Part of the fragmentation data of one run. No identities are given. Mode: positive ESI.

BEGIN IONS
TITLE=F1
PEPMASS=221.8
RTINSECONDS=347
73.6 16
83.0 7
87.4 5
87.5 4
87.5 10
196.7 11
196.7 7
196.8 34
196.9 6
196.9 10
202.2 15
202.3 58
202.4 16
221.8 100
END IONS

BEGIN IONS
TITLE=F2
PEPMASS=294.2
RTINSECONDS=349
73.6 14
83.0 7
87.4 3
87.5 9
87.5 4
184.2 4
196.7 10
196.8 34
196.9 12
197.7 3
202.3 55
221.8 100
245.5 3
294.2 46
END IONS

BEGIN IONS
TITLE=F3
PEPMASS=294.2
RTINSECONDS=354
73.6 15
78.1 3
83.0 7
87.5 8
87.5 5
89.9 3
184.2 3
196.7 10
196.8 34
196.9 10
202.2 16
202.3 57
221.8 100
294.2 48
END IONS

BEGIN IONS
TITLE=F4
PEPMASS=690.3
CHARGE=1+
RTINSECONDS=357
196.7 11
196.8 8
196.8 33
196.9 12
202.2 17
202.3 54
202.4 16
221.8 100
294.3 45
332.1 18
390.1 5
490.2 13
563.9 6
572.2 9
END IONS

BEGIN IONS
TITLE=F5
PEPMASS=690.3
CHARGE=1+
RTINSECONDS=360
196.7 11
196.8 6
196.8 33
196.9 11
202.2 16
202.3 58
202.4 15
221.8 100
294.3 48
294.3 6
332.1 16
490.2 12
563.9 6
572.2 7
END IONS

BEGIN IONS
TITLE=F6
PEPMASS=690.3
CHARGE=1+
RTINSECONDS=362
196.7 9
196.8 7
196.8 33
196.9 9
202.2 15
202.3 56
202.4 16
221.8 100
294.3 46
294.3 7
332.1 15
490.2 5
563.1 5
563.9 7
END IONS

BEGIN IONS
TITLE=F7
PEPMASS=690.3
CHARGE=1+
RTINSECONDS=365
184.2 4
196.7 9
196.8 6
196.8 34
196.9 10
202.2 15
202.3 56
202.4 15
221.8 100
294.2 4
294.3 46
332.1 18
563.1 4
563.9 6
END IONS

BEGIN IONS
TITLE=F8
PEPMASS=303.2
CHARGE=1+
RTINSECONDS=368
73.6 13
87.5 8
196.7 11
196.8 7
196.8 33
196.9 13
201.1 31
202.2 15
202.3 58
202.4 16
219.1 6
221.8 100
262.9 10
294.3 34
END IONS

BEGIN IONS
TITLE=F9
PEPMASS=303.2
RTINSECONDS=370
73.6 16
83.0 5
87.4 4
87.5 9
184.1 3
196.7 12
196.8 33
196.9 12
201.1 22
202.3 57
219.1 5
221.8 100
262.9 13
294.3 48
END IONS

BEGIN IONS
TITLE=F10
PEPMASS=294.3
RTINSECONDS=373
73.6 12
83.0 6
87.4 4
87.5 9
90.2 3
125.3 3
184.2 3
196.7 11
196.8 34
196.9 11
202.2 16
202.3 57
221.8 100
294.3 45
END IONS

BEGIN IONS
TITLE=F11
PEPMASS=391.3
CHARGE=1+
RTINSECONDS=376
149.0 34
167.0 7
196.7 12
196.8 7
196.8 32
196.8 4
196.9 12
202.2 15
202.3 55
202.4 15
221.8 100
294.2 48
332.1 16
360.8 4
END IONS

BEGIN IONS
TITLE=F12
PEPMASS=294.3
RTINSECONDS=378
73.6 16
83.0 6
87.5 11
87.5 4
196.7 10
196.8 7
196.8 33
196.9 10
202.2 17
202.3 57
202.4 15
221.8 100
294.2 3
294.3 49
END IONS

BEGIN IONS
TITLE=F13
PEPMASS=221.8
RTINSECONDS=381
73.6 17
83.0 6
87.5 10
87.5 5
89.9 4
196.7 11
196.8 9
196.8 32
196.9 6
196.9 9
202.2 15
202.3 55
202.4 16
221.8 100
END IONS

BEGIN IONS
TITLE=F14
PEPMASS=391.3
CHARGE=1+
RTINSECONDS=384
149.0 42
167.0 8
196.7 10
196.8 6
196.8 34
196.9 4
196.9 10
202.2 15
202.3 57
202.4 16
221.8 4
221.8 100
294.2 49
332.1 18
END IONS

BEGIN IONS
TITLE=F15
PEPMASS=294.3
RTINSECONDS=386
73.6 16
83.0 6
87.4 5
87.5 8
89.9 4
160.0 3
184.2 4
196.7 12
196.8 33
196.9 11
202.3 56
208.3 2
221.8 100
294.3 48
END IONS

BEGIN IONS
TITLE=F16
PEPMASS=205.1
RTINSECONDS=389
55.5 29
73.6 27
83.0 10
87.5 17
87.5 10
89.9 7
149.0 7
159.0 6
183.4 5
196.7 18
196.8 60
196.9 20
202.3 100
202.4 25
END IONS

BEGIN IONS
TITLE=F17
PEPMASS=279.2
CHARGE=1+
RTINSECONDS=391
73.6 12
83.0 6
87.5 10
87.5 6
89.9 3
140.5 3
149.0 89
184.1 4
196.7 11
196.8 34
196.9 10
202.2 16
202.3 56
221.8 100
END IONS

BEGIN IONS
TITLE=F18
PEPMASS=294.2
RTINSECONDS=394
73.6 15
87.4 6
87.5 10
196.7 10
196.8 8
196.8 33
196.9 7
196.9 11
202.2 16
202.3 58
202.4 17
221.8 100
294.2 7
294.2 48
END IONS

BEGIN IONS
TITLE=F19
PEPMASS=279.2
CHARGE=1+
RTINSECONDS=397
73.6 14
83.0 5
87.5 8
87.5 4
149.0 100
196.7 9
196.8 5
196.8 30
196.9 4
196.9 10
202.2 14
202.3 50
202.4 14
221.8 87
END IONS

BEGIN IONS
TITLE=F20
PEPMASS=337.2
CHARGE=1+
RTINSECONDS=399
83.0 5
87.5 8
196.7 11
196.8 8
196.8 34
196.9 5
196.9 10
201.1 79
202.2 14
202.3 57
202.4 13
221.8 100
294.3 42
332.2 16
END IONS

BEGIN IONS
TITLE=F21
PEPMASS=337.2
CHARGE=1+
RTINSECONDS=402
87.4 6
87.5 9
196.7 11
196.8 7
196.8 34
196.9 5
196.9 11
201.1 93
202.2 18
202.3 56
202.4 15
221.8 100
294.3 45
332.1 16
END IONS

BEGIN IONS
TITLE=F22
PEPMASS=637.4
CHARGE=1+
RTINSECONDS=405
196.7 10
196.8 33
196.9 12
201.1 15
202.2 14
202.3 59
202.4 16
221.8 100
294.3 45
294.3 13
319.2 31
319.2 20
332.2 17
401.2 8
END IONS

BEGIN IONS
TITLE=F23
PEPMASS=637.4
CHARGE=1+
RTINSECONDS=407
196.7 10
196.8 9
196.8 32
196.9 11
201.1 12
202.2 15
202.3 56
202.4 17
221.8 100
294.2 13
294.3 46
319.2 29
319.2 22
332.2 16
END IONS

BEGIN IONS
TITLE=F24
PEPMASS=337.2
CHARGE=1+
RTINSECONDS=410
154.1 3
165.1 7
166.1 5
196.8 7
201.1 100
202.1 85
202.2 3
202.3 12
202.4 3
219.1 3
221.8 20
238.2 5
294.3 9
332.1 3
END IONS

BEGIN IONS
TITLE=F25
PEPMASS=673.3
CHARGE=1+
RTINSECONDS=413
196.7 9
196.8 7
196.8 33
196.9 10
202.2 16
202.3 56
202.4 14
221.8 97
294.2 11
294.3 44
319.2 20
332.1 17
337.2 100
563.9 7
END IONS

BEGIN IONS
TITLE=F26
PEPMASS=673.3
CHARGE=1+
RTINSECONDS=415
196.7 11
196.8 8
196.8 33
196.9 10
202.2 17
202.3 56
202.4 17
221.8 100
294.2 13
294.3 42
319.2 15
332.1 16
337.2 68
563.9 8
END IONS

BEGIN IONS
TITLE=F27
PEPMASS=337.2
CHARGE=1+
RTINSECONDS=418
154.1 3
165.1 8
166.1 6
196.8 7
201.1 100
202.1 83
202.2 3
202.3 11
219.1 3
220.1 3
221.8 20
238.2 5
294.3 9
332.1 3
END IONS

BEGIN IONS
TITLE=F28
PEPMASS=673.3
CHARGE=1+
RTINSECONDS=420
196.7 10
196.8 6
196.8 34
196.9 5
196.9 11
202.2 16
202.3 56
202.4 16
221.8 100
294.3 38
313.3 4
332.1 18
562.4 4
563.9 6
END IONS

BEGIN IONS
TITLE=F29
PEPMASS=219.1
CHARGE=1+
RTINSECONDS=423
73.6 24
83.0 12
84.1 22
87.5 15
102.1 83
119.1 26
154.1 20
165.1 19
196.7 17
196.8 59
196.9 18
202.2 28
202.3 100
202.4 27
END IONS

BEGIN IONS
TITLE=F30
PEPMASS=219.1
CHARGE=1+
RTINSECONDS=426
73.6 25
84.1 13
87.5 17
102.1 53
119.1 17
154.1 17
165.1 13
196.7 19
196.8 12
196.8 56
196.9 18
202.2 24
202.3 100
202.4 22
END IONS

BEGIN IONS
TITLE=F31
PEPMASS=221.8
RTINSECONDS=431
73.6 13
83.0 8
87.4 5
87.5 11
89.9 4
196.7 11
196.8 7
196.8 35
196.9 5
196.9 11
202.2 14
202.3 59
202.4 15
221.8 100
END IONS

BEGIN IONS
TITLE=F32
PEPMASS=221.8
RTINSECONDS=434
67.6 3
71.7 3
73.6 15
83.0 6
87.4 6
87.5 10
184.1 4
196.7 9
196.8 34
196.9 9
202.3 56
202.4 16
221.8 4
221.8 100
END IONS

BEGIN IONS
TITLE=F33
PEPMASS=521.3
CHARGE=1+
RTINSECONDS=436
196.7 9
196.8 5
196.8 34
196.9 4
196.9 9
202.2 15
202.3 58
202.4 15
202.5 4
221.8 100
285.1 7
294.3 46
303.2 21
332.1 17
END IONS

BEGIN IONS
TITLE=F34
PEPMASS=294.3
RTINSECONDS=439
83.0 6
87.5 10
196.7 9
196.8 7
196.8 5
196.8 33
196.9 5
196.9 11
202.2 17
202.3 56
202.4 15
221.8 100
294.3 11
294.3 44
END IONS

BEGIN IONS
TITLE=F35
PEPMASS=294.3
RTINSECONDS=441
83.0 6
87.5 9
87.5 4
196.7 9
196.8 8
196.8 33
196.9 10
202.2 14
202.3 58
202.4 14
221.8 100
294.2 12
294.3 45
294.3 13
END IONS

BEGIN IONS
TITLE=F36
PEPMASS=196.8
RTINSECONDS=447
55.5 47
73.6 9
73.6 47
83.0 16
87.4 14
87.5 33
87.5 13
183.4 9
196.7 29
196.8 24
196.8 100
196.9 12
196.9 27
196.9 10
END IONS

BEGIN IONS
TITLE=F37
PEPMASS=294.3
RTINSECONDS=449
73.6 18
83.0 7
87.5 8
87.5 4
89.9 3
105.3 3
184.2 4
196.7 9
196.8 32
196.9 9
202.2 14
202.3 56
221.8 100
294.3 48
END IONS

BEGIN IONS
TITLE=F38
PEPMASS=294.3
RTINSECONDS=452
73.6 12
83.0 6
87.5 10
87.5 5
89.5 3
89.9 3
168.7 3
184.2 3
196.7 11
196.8 33
196.9 11
202.3 58
221.8 100
294.3 43
END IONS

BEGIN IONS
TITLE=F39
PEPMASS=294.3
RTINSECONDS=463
73.6 15
83.0 6
87.5 10
196.7 10
196.8 6
196.8 33
196.9 12
202.2 17
202.3 57
202.4 15
221.8 100
221.9 5
294.2 6
294.3 49
END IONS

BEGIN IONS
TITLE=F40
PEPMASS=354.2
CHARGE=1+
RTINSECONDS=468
87.5 2
165.1 2
196.8 6
196.9 2
201.1 30
202.2 2
202.3 10
202.4 3
221.8 17
236.2 7
294.2 8
294.3 2
319.2 100
332.1 3
END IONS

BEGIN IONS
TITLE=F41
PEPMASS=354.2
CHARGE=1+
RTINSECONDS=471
165.1 2
196.7 1
196.8 5
196.9 2
201.1 31
202.2 2
202.3 9
202.4 2
221.8 14
236.2 7
294.3 7
319.2 100
319.4 1
332.1 2
END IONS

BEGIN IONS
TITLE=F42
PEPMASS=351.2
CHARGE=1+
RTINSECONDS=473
165.1 2
196.7 2
196.8 5
196.9 2
201.1 28
202.2 2
202.3 8
202.4 2
221.8 15
233.1 7
294.3 7
319.2 100
319.4 1
332.1 3
END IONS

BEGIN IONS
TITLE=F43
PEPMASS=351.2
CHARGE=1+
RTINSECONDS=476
87.5 2
196.7 3
196.8 2
196.8 8
196.9 3
201.1 28
202.2 4
202.3 15
202.4 4
221.8 26
233.1 7
294.3 12
319.2 100
332.1 5
END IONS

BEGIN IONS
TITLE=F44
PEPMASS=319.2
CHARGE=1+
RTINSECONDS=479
87.4 3
87.5 5
154.1 5
165.1 8
196.7 5
196.8 4
196.8 17
196.9 6
201.1 100
202.2 8
202.3 30
202.4 9
221.8 51
294.3 23
END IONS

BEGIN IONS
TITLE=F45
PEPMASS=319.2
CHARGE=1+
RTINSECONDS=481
83.0 4
87.5 8
87.5 6
165.1 8
196.7 9
196.8 27
196.9 9
201.1 100
202.2 12
202.3 45
202.4 14
221.8 78
294.3 37
313.3 4
END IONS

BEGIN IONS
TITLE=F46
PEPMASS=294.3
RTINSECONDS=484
73.6 14
83.0 6
84.8 2
87.4 4
87.5 10
184.2 3
196.7 12
196.8 34
196.9 11
202.0 3
202.2 15
202.3 57
221.8 100
294.3 47
END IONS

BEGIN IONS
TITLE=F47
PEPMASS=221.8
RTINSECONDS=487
73.6 8
73.6 9
73.6 10
83.0 6
87.5 10
87.5 5
196.7 12
196.7 6
196.8 35
196.9 10
202.2 15
202.3 57
202.4 15
221.8 100
END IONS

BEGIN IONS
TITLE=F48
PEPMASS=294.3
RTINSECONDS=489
76.6 3
83.0 6
87.4 5
87.5 10
89.9 4
91.1 3
184.1 3
196.7 11
196.8 35
196.9 10
202.2 15
202.3 56
221.8 100
294.3 44
END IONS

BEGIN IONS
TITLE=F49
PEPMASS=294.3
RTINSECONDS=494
73.6 16
77.0 3
78.5 2
83.0 6
87.5 10
87.5 5
89.9 3
184.1 4
196.7 9
196.8 33
196.9 11
202.3 57
221.8 100
294.3 47
END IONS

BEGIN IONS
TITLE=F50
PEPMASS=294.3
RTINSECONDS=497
73.6 15
83.0 6
87.4 5
87.5 10
89.9 4
140.9 3
184.1 3
196.7 10
196.8 32
196.9 11
202.2 15
202.3 56
221.8 100
294.3 46
END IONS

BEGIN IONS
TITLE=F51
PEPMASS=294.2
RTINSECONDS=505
78.7 2
83.0 6
87.4 4
87.5 9
87.5 5
89.9 3
184.2 3
193.1 2
196.7 10
196.8 31
196.9 10
202.3 56
221.8 100
294.3 47
END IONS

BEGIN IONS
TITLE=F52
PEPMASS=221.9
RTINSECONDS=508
73.6 11
73.6 9
83.0 5
87.4 6
87.5 9
196.7 10
196.8 7
196.8 32
196.8 6
196.9 11
202.2 16
202.3 57
202.4 16
221.8 100
END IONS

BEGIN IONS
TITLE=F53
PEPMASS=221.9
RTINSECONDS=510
73.6 17
83.0 6
87.4 7
87.5 10
196.7 12
196.8 8
196.8 34
196.8 7
196.9 12
202.2 16
202.3 56
202.4 17
221.8 5
221.8 100
END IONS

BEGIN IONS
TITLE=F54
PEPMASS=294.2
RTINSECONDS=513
73.6 18
83.0 6
87.5 9
196.7 10
196.8 8
196.8 34
196.9 7
196.9 10
202.2 13
202.3 58
202.4 15
221.8 5
221.8 100
294.2 49
END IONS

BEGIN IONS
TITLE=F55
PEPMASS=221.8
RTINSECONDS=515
73.6 14
83.0 6
87.4 5
87.5 8
88.7 3
89.9 5
183.4 3
183.9 3
184.2 4
196.7 11
196.8 34
196.9 11
202.3 59
221.8 100
END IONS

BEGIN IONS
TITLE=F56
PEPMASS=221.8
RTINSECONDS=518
73.6 16
83.0 6
85.6 2
87.5 9
87.5 5
90.2 3
94.4 2
110.8 3
184.2 3
196.7 11
196.8 32
196.9 11
202.3 58
221.8 100
END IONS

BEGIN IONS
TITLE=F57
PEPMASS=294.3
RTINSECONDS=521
73.6 15
77.2 3
83.0 6
87.4 5
87.5 10
89.9 3
141.0 3
184.2 3
196.7 10
196.8 36
196.9 11
202.3 58
221.8 100
294.3 50
END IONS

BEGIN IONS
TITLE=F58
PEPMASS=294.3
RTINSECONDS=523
73.6 14
83.0 6
87.5 10
87.5 4
89.9 3
90.3 3
184.2 4
196.7 10
196.8 34
196.9 10
202.3 57
202.4 16
221.8 100
294.3 46
END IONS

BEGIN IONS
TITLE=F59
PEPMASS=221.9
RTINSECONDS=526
73.6 14
83.0 4
87.4 5
87.5 8
87.5 6
196.7 11
196.8 8
196.8 35
196.9 4
196.9 10
202.2 14
202.3 58
202.4 15
221.8 100
END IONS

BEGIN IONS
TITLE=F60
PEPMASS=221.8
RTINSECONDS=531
73.6 13
83.0 7
87.4 5
87.5 9
87.5 5
196.7 9
196.8 7
196.8 34
196.9 5
196.9 11
202.2 17
202.3 56
202.4 16
221.8 100
END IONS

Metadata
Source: Streptomyces sp.
Run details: method: HR-ESI-MS; strain: MA37
Title: Legonoxamine B siderophore
Accession: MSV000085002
